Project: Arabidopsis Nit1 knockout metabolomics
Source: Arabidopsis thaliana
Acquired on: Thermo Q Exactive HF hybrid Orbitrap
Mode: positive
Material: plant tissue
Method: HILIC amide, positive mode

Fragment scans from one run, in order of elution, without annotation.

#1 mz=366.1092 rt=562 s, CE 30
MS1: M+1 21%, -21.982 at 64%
216.7581 1 / 366.1093 100

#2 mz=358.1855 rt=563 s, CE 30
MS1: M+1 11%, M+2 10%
86.0965 3 / 175.1192 8 / 184.0735 100

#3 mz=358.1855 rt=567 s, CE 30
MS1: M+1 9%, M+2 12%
86.0966 3 / 175.1192 7 / 184.0736 100 / 358.1854 2

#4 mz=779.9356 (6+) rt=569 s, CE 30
621.3162 49 / 677.8585 60 / 734.4012 50 / 757.9107 87 / 758.4115 71 / 878.4818 52 / 878.9830 47 / 966.1938 60 / 966.5280 100 / 966.8625 88

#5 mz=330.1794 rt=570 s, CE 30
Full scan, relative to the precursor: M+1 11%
67.9928 4 / 184.0737 100 / 201.0309 5 / 258.0603 4

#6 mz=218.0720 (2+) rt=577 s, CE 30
76.0394 42 / 84.0446 94 / 130.0504 34 / 135.0426 63 / 149.5559 52 / 163.5535 67 / 177.0332 60 / 186.5564 100 / 201.0512 30 / 297.0733 63

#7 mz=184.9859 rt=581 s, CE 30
60.0812 12 / 61.0845 13 / 87.0999 100 / 114.9564 15 / 116.9720 21 / 117.9799 63 / 125.0002 38 / 126.0034 20 / 132.9671 15 / 161.9699 19

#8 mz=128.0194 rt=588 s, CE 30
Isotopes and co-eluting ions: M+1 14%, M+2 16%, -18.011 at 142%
53.4471 73 / 63.5407 72 / 118.0354 100

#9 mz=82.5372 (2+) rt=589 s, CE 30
62.0240 6 / 71.0292 100 / 71.5297 11 / 80.0345 26 / 80.5354 4 / 100.0248 7

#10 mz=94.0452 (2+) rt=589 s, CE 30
50.5163 2 / 62.0241 5 / 71.0292 100 / 71.5297 11 / 80.0345 29 / 100.0246 3

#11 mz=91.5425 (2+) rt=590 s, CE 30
86.0052 76 / 109.5519 100 / 128.4427 79 / 148.3741 89

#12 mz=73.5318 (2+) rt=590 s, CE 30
59.5214 8 / 62.0241 6 / 68.5266 2 / 71.0292 100 / 71.5297 9 / 77.0084 2 / 80.0345 19 / 82.0139 4 / 100.0245 16 / 118.0350 7

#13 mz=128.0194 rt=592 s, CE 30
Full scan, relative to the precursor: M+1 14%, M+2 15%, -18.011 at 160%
55.9426 94 / 59.3096 86 / 67.3898 94 / 70.7014 81 / 74.6977 82 / 83.2193 96 / 85.6174 100

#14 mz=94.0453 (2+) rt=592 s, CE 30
62.0242 7 / 71.0293 100 / 71.5300 10 / 80.0345 30 / 100.0250 3

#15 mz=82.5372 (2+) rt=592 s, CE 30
62.0242 4 / 71.0293 100 / 71.5298 14 / 80.0346 24 / 80.5352 4 / 100.0246 8 / 118.0349 2

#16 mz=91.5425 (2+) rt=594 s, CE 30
63.1812 100 / 86.7959 84 / 88.7287 88 / 107.5310 90 / 158.2993 92

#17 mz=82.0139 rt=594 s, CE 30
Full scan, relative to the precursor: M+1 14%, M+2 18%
62.0240 6 / 71.0293 100 / 80.0345 26 / 82.0140 3

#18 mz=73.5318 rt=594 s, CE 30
59.5214 8 / 62.0240 6 / 68.5265 3 / 71.0292 100 / 71.5298 8

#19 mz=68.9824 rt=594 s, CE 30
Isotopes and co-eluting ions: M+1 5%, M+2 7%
53.9404 78 / 55.8042 79 / 68.9821 100

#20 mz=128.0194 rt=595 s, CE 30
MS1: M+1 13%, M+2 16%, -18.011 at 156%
66.1708 95 / 67.8719 86 / 73.0499 100 / 103.0854 87

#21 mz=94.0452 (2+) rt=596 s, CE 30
62.0242 7 / 71.0293 100 / 71.5300 9 / 80.0346 26

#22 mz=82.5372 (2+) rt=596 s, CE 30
59.5216 2 / 62.0241 8 / 71.0292 100 / 71.5298 12 / 80.0344 14 / 80.5353 3 / 100.0243 6

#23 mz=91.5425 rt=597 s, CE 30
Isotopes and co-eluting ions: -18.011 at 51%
51.4424 96 / 58.9613 98 / 62.9052 93 / 62.9932 93 / 65.7482 100 / 73.4991 97 / 76.5570 100

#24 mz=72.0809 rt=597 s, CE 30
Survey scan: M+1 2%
55.0546 2 / 72.0809 100

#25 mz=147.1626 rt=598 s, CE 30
58.0653 3 / 59.0689 2 / 72.0809 89 / 73.0842 100 / 75.0919 4 / 76.0951 3 / 84.0813 2 / 113.1158 39 / 130.1420 24

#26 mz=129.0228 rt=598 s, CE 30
58.0655 14 / 72.0810 7 / 84.0809 28 / 112.1122 100

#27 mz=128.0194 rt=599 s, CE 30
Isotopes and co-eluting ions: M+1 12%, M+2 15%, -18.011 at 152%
73.2926 88 / 77.1678 100 / 88.1087 90 / 98.7013 82

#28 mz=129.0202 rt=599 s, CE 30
58.0655 13 / 72.0809 5 / 84.0809 25 / 112.1122 100

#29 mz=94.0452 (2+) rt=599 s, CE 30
57.0575 4 / 71.0293 100 / 71.0731 3 / 71.5302 7 / 79.5171 3 / 80.0347 26 / 108.6037 3 / 135.3936 3 / 137.0030 3 / 143.6027 4

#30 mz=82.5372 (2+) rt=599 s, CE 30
50.5163 3 / 55.0546 3 / 56.0499 2 / 62.0241 2 / 71.0293 100 / 71.5299 11 / 80.0345 29 / 100.0243 7

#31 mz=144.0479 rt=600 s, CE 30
98.0605 100 / 123.0712 61 / 138.2671 62

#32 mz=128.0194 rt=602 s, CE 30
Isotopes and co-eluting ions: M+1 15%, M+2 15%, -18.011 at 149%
58.2817 55 / 66.2102 59 / 68.2290 59 / 69.2586 55 / 82.0655 100 / 83.2012 51 / 121.1118 66

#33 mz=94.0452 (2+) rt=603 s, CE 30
71.0292 100 / 79.0990 7 / 80.0343 28 / 107.6546 7

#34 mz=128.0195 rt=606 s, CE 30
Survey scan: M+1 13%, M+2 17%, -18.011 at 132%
71.0003 18 / 82.0651 100 / 100.0755 25 / 114.1034 26

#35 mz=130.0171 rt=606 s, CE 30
58.0655 4 / 84.0446 100 / 84.0810 4 / 85.0844 7 / 113.1156 33

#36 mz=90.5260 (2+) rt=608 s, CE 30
56.9652 100 / 83.1425 28 / 115.6976 31 / 121.9271 29 / 129.3008 27 / 151.5049 27

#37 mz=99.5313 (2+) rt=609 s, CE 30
58.0291 100 / 69.0336 61 / 82.0652 12

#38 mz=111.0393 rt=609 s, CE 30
70.0654 75 / 87.9939 100 / 106.0047 76

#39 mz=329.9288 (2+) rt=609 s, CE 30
84.9599 7 / 86.3679 5 / 204.9341 6 / 214.9183 18 / 232.9288 100 / 233.9323 10 / 250.9389 86 / 251.9434 20 / 438.9372 5 / 658.0620 6

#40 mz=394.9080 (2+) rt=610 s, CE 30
97.5164 14 / 213.0781 80 / 213.1031 32 / 214.9175 20 / 232.9286 90 / 250.9397 100 / 304.2104 16 / 366.8636 23 / 380.8961 12 / 384.8737 19

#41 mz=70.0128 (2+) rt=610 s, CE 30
56.9652 100 / 58.5050 11 / 67.5101 37 / 76.5153 20

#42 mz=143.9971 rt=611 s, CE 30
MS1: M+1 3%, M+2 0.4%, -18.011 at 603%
55.5182 46 / 80.5425 45 / 84.9598 100

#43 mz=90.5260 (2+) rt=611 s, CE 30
55.3059 47 / 56.9651 100 / 66.2867 37 / 76.5153 59 / 86.3729 41 / 127.7328 43 / 175.9168 46

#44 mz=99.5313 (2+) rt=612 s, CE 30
58.0291 100 / 69.0337 57

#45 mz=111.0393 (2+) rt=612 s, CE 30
51.5229 29 / 83.0149 36 / 83.0603 31 / 87.9940 60 / 101.0257 52 / 106.0044 70 / 112.6294 29 / 143.8759 30 / 218.1079 33 / 218.6165 100

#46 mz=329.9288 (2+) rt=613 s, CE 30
84.9602 13 / 158.9285 5 / 204.9342 17 / 214.9184 15 / 232.9287 100 / 232.9536 5 / 233.9322 19 / 250.9388 100 / 251.9432 15 / 380.8952 5

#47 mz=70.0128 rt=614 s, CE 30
56.9652 100 / 58.5049 9 / 67.5101 36

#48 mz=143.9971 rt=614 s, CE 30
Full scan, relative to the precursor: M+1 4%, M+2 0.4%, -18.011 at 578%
53.8575 46 / 82.4221 48 / 84.9601 100 / 94.0771 47 / 117.2961 57

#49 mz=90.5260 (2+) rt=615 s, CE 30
50.9447 62 / 53.0638 57 / 56.9651 100 / 72.0808 66 / 86.3844 76

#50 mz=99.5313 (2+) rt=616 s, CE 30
58.0291 100 / 69.0337 59 / 82.0651 20

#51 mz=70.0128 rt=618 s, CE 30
56.9652 100 / 58.5050 6 / 67.5101 41

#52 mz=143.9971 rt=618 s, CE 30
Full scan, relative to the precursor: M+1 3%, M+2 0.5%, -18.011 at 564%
53.0488 38 / 78.6662 43 / 83.5718 40 / 84.9599 100

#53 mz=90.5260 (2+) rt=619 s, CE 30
51.3905 16 / 51.6569 18 / 56.9650 30 / 58.1576 16 / 60.5651 17 / 72.0809 100 / 79.0438 18 / 107.3478 19 / 111.0253 19 / 123.7486 17

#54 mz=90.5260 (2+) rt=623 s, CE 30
56.9652 59 / 67.5101 22 / 70.0654 14 / 70.7405 18 / 71.9988 15 / 72.0811 100 / 82.1582 15 / 85.3665 16 / 120.2148 14 / 136.1219 16

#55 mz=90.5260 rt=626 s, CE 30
56.9653 16 / 72.0809 100 / 73.0840 14

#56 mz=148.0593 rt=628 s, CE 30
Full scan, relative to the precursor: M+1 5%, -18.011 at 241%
55.0544 32 / 63.0064 38 / 73.0843 100 / 74.0876 44 / 148.0592 51

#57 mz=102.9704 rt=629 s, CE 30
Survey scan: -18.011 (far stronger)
84.9598 76 / 86.0600 100

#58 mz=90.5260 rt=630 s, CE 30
56.6100 8 / 72.0810 100 / 77.3255 10

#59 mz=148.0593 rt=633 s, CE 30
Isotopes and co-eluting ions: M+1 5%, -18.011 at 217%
63.0067 100 / 72.0809 57 / 73.0842 98 / 89.0223 54 / 103.0382 53

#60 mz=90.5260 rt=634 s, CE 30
72.0808 100
